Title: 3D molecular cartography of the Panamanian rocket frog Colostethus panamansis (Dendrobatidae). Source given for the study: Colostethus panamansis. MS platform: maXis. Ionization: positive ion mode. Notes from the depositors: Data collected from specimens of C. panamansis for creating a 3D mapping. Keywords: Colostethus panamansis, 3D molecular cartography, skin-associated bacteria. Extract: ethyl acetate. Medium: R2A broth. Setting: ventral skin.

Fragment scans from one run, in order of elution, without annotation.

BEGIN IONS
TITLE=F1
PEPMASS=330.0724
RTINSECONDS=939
262.0551 63
248.0905 70
198.0677 66
152.9756 62
150.0566 66
137.0641 139
136.0632 999
130.0560 70
125.0723 72
98.9838 149
END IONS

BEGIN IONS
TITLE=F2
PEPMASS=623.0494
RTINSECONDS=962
558.0220 396
541.0120 127
540.0137 999
477.9938 496
475.9990 339
455.9936 313
415.9764 210
413.9812 263
393.9745 324
331.9574 184
END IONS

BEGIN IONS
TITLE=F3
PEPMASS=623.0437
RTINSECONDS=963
623.0434 999
558.0298 336
540.0130 935
477.9949 428
476.0014 256
455.9859 201
415.9784 147
413.9766 164
393.9766 293
331.9577 140
END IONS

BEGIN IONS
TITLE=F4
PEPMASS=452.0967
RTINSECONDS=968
256.0771 73
241.0715 81
240.0721 999
222.0653 307
205.0526 72
204.0476 173
195.0699 195
194.0648 490
192.0491 128
176.0586 221
END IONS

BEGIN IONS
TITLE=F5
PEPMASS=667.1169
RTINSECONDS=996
623.0336 108
622.0265 999
577.8792 69
558.0215 104
557.2557 71
540.0059 59
477.9891 64
291.9404 58
205.1036 52
185.0477 51
END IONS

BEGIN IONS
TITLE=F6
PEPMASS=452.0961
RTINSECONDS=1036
297.9911 98
241.0756 243
240.0754 999
222.0603 388
205.0531 129
204.0552 250
195.0688 124
194.0719 354
176.0571 307
152.0579 266
END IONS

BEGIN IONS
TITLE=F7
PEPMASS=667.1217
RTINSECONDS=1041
623.0344 134
622.9942 148
621.9968 999
607.1346 66
539.9732 112
477.9742 90
476.8491 58
472.8118 56
447.8919 52
376.3730 81
END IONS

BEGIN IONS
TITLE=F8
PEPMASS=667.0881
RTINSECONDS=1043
664.0660 37
623.0421 104
622.0321 999
540.0079 160
477.9849 34
403.7214 33
347.0870 37
335.9649 33
310.3864 33
129.1000 32
END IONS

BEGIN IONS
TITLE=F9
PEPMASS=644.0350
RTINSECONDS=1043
602.0522 790
601.9995 999
572.2241 438
564.1246 362
489.9549 438
417.7530 489
366.4162 550
329.9923 372
259.0375 372
245.9364 535
END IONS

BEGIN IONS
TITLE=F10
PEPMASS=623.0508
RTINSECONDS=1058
558.0196 301
541.0150 120
540.0097 999
477.9943 308
475.9945 207
455.9929 202
415.9736 142
413.9775 139
393.9737 202
331.9570 154
END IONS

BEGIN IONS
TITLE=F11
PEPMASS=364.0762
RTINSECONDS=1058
345.8456 57
285.1156 46
282.0481 45
265.8970 77
174.9780 48
158.8581 57
155.0743 50
153.0445 106
152.0568 999
135.0304 151
END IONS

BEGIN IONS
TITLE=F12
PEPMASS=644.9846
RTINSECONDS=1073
644.9932 999
570.7256 343
540.9673 322
496.9802 318
418.0952 338
414.2367 375
364.0210 322
334.0023 359
326.8900 326
120.9702 363
END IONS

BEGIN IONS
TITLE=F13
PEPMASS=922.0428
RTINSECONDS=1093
622.0215 312
453.9505 507
396.9807 332
386.0401 408
365.0695 365
364.0679 587
343.1676 375
283.0180 464
235.0004 388
152.0561 999
END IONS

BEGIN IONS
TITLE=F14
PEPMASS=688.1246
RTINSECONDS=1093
622.0294 43
541.9351 23
472.7938 23
386.0355 21
365.0655 103
364.0645 212
153.0614 30
152.0871 24
152.0563 999
135.0313 23
END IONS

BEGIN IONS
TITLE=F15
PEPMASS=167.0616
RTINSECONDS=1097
151.0250 999
149.1081 121
134.0142 139
133.0126 347
131.0814 131
124.1103 101
123.0850 155
120.0812 111
118.9423 113
113.9392 187
END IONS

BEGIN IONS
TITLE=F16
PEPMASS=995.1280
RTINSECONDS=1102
672.0510 31
671.0519 125
629.1353 25
386.0509 33
364.0591 64
349.0283 51
348.0688 27
348.0254 180
347.0220 999
152.0539 44
END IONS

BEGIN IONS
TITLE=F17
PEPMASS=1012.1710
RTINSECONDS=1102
693.0358 65
687.0200 40
635.1201 37
368.9968 84
366.0769 36
365.0714 119
364.0633 999
347.0230 64
159.0939 41
152.0571 418
END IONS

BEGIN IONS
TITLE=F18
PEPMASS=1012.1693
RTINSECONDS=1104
689.3816 66
386.0476 73
369.0062 208
366.0662 96
365.0724 194
364.0672 999
348.0370 92
347.0247 117
153.0567 84
152.0570 904
END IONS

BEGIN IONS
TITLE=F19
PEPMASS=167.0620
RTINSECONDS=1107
165.1090 165
153.0564 188
152.0123 140
151.0207 999
149.0495 176
140.0941 213
139.1186 173
133.0129 493
124.0862 157
120.9767 265
END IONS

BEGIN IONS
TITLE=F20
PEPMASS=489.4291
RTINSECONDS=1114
446.3515 407
445.3578 193
444.3535 999
426.3546 82
370.2787 80
369.2690 87
347.0201 118
317.1028 77
209.0878 100
169.0888 98
END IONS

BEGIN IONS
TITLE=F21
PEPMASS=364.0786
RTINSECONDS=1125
292.1171 77
237.1275 80
225.1175 77
153.0438 282
152.1133 82
152.0587 999
147.0873 79
135.0321 100
97.0451 90
96.0879 100
END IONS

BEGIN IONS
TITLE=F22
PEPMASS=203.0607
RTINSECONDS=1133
203.0614 124
187.0520 144
186.0494 999
185.0429 626
184.0297 93
174.1033 69
155.1628 75
155.0888 77
126.0137 143
112.1153 70
END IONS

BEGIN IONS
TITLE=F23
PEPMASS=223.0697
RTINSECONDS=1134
209.0172 999
207.0295 925
192.0643 660
191.0052 669
178.0635 455
169.0331 567
150.0903 590
148.0738 572
132.0774 730
117.0545 539
END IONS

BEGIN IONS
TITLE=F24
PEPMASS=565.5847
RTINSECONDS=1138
563.3802 521
519.2715 86
477.2125 210
341.9199 86
311.3095 154
310.3116 550
299.3013 124
297.9234 141
282.2808 999
281.2943 177
END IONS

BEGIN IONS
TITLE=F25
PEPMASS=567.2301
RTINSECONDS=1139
564.3879 248
477.2101 633
328.3338 131
327.3382 159
311.3170 449
310.3112 760
299.3022 278
283.2855 291
282.2756 999
281.2963 165
END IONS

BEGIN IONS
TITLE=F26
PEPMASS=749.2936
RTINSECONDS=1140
661.2783 218
660.2608 402
659.2709 999
659.2263 385
614.2825 284
614.2490 250
437.1777 476
351.2097 231
225.1210 250
153.0550 239
END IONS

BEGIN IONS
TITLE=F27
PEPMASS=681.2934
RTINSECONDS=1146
636.2717 250
635.2639 288
607.3035 233
592.2602 268
591.2758 999
589.2514 248
545.2686 335
437.1830 240
173.0814 266
123.0331 225
END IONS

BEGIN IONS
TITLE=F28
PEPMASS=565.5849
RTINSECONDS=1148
565.5818 96
328.3422 84
327.3367 267
311.3104 166
310.3109 999
309.3319 230
299.3033 179
283.2852 132
282.2759 692
281.2897 185
END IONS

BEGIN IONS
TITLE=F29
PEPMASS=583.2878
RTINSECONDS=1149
581.2803 756
558.0178 661
537.2484 576
519.2576 814
350.0512 671
323.1983 571
311.3124 999
261.1471 709
170.9656 619
140.0763 555
END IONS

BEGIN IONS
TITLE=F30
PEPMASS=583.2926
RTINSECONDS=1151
580.2999 635
558.0222 999
423.2115 710
353.2779 578
337.1259 716
254.0934 607
210.1157 578
167.0643 601
123.0386 589
115.0780 566
END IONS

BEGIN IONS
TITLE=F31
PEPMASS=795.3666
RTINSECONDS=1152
793.3988 351
749.3419 564
707.3381 387
705.3387 999
640.4603 278
519.2048 328
449.3090 351
447.3747 261
406.1312 272
273.0364 258
END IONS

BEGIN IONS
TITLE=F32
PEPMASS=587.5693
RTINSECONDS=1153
586.0361 546
558.0273 999
276.1488 328
265.0749 312
193.0854 406
185.1232 365
155.0354 325
144.0964 306
132.9846 318
125.0878 596
END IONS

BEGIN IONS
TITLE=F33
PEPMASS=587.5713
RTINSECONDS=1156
586.0410 332
558.0204 999
546.2090 294
528.1822 285
455.9779 276
381.9990 298
327.1264 307
269.9375 273
242.2840 282
229.0441 301
END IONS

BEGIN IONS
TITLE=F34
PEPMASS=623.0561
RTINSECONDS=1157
558.0207 425
541.0125 129
540.0062 999
477.9872 394
475.9935 299
455.9874 232
415.9757 183
413.9788 158
393.9692 308
331.9532 163
END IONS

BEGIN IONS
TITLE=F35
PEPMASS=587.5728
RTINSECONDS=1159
585.3901 592
558.0076 999
529.2882 495
455.1858 462
321.2467 432
319.2160 466
283.9446 483
207.0861 470
197.0384 470
175.0235 458
END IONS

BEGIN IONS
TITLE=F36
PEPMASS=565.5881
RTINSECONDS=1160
327.3354 168
311.3155 179
310.3127 676
310.2698 90
309.3157 157
300.3029 73
299.3033 273
283.2835 193
282.2780 999
281.2967 135
END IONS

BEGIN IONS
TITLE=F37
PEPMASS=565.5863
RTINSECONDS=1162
328.3366 83
327.3376 192
311.3160 225
310.3126 708
309.3299 121
300.3206 100
299.3038 278
283.2836 140
282.2801 999
281.2906 243
END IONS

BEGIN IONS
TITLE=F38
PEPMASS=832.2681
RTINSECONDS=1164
373.0747 130
359.0270 309
357.0657 197
356.0705 222
355.0745 999
299.0610 863
240.1001 136
239.0987 572
225.0399 235
167.0590 141
END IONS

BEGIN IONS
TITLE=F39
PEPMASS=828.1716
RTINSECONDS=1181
577.1166 319
553.9713 312
359.0176 438
355.0737 999
330.1787 422
299.0614 889
239.0985 303
185.0809 473
149.0409 463
111.0474 368
END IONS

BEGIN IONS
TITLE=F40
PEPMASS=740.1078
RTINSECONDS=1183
692.6524 325
505.2948 355
504.1859 328
383.1306 389
295.1679 359
242.1405 999
202.0871 799
185.0762 616
155.0716 472
112.0481 487
END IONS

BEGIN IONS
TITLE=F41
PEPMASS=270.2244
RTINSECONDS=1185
226.2542 100
226.1473 97
225.1591 999
213.1089 80
207.1509 198
179.1208 98
169.0833 97
168.0977 356
167.1165 184
122.1009 85
END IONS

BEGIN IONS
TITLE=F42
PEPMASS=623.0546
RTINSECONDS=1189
558.0142 343
541.0082 119
540.0087 999
477.9848 303
475.9905 188
455.9946 180
415.9681 125
413.9785 149
393.9687 240
331.9554 126
END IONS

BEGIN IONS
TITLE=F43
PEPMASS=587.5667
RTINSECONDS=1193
585.4947 763
557.9948 842
381.1888 763
301.0924 771
231.0988 818
183.1139 881
178.1092 936
169.0715 920
113.0735 999
107.9750 779
END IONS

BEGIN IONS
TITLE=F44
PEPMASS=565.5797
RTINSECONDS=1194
562.3651 78
327.3355 258
311.3134 191
310.3155 999
309.3337 150
300.3130 69
299.3065 223
283.2852 212
282.2820 883
281.2995 228
END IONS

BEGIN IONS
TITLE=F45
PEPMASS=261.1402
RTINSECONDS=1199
259.1880 626
235.1535 524
220.1450 481
201.1161 500
184.0339 493
175.1036 999
167.0699 518
153.9973 475
146.0719 548
144.0689 566
END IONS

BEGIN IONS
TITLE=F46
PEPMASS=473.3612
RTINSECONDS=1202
471.3307 999
471.2171 328
419.2367 234
385.1519 200
263.1882 222
222.9650 242
190.0701 204
175.0368 368
132.9823 284
120.9869 202
END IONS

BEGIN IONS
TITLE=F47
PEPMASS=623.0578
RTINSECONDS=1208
619.4294 171
558.0117 379
540.0064 999
477.9840 357
475.9937 289
455.9885 368
413.9768 190
393.9687 186
226.9529 605
216.9245 236
END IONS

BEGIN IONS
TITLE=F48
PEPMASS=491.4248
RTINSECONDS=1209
489.3678 363
489.2920 228
488.3536 298
445.3750 197
287.1529 318
244.8625 181
226.9601 462
218.9125 422
216.9256 999
158.9601 561
END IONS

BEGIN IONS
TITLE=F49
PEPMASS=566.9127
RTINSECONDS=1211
327.3326 148
311.3043 95
310.3044 317
309.3179 88
299.3181 105
283.2748 108
282.2769 458
227.9458 105
226.9511 999
158.9612 673
END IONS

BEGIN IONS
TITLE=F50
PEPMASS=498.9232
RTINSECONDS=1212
451.2890 65
333.7319 46
231.0709 47
226.9965 53
226.9516 575
195.1013 72
183.0901 47
181.0863 87
161.0148 55
158.9651 999
END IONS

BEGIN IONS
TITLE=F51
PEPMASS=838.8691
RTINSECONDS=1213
498.9156 145
498.8789 83
430.9266 532
363.9089 97
362.9215 605
362.8585 109
294.9415 177
226.9439 999
158.9522 112
158.9360 85
END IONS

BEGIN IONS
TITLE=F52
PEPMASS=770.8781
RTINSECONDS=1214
430.9626 89
430.9085 94
377.2472 46
363.9253 43
362.9384 203
362.8741 47
294.9539 61
226.9505 999
158.9587 362
135.0767 37
END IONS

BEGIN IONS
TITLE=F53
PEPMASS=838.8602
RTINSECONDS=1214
566.8409 81
498.8831 84
430.8918 369
363.0090 88
362.9113 436
294.9535 144
226.9515 999
226.9199 398
216.9240 94
158.9733 106
END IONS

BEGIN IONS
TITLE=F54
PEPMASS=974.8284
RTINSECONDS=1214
634.8770 103
566.8879 181
498.9003 247
430.9144 870
362.9288 622
294.9424 211
226.9520 999
216.9225 108
200.9585 70
158.9631 103
END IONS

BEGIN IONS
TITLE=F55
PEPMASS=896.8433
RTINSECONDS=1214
624.8457 148
488.8736 259
430.9165 153
420.8889 333
362.9303 366
354.8958 207
352.9017 446
294.9464 135
226.9521 999
216.9244 239
END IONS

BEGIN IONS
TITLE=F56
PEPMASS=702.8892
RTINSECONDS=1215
698.9924 19
430.9072 111
362.9312 118
294.9398 68
228.9562 19
227.9638 34
226.9544 999
226.9058 17
218.9187 22
158.9642 232
END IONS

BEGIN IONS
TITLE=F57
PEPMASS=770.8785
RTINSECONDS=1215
710.8330 20
498.9062 22
430.9107 93
362.9330 183
294.9399 82
227.9536 34
226.9523 999
216.9241 21
159.9666 18
158.9650 155
END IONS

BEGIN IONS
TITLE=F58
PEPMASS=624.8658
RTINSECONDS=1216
623.0219 175
622.0312 999
558.0141 57
539.9969 84
477.9823 52
393.9589 37
226.9539 129
218.9217 40
216.9216 108
158.9604 136
END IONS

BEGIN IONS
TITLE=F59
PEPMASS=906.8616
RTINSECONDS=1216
634.8898 74
566.8947 139
498.9106 141
430.9123 397
377.2504 40
362.9254 548
294.9363 136
227.9522 66
226.9516 999
158.9628 118
END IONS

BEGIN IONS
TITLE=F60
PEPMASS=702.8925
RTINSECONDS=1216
634.8799 16
430.9107 73
429.0024 15
362.9228 171
294.9364 65
232.9824 14
228.9641 16
227.9556 42
226.9512 999
158.9613 228
END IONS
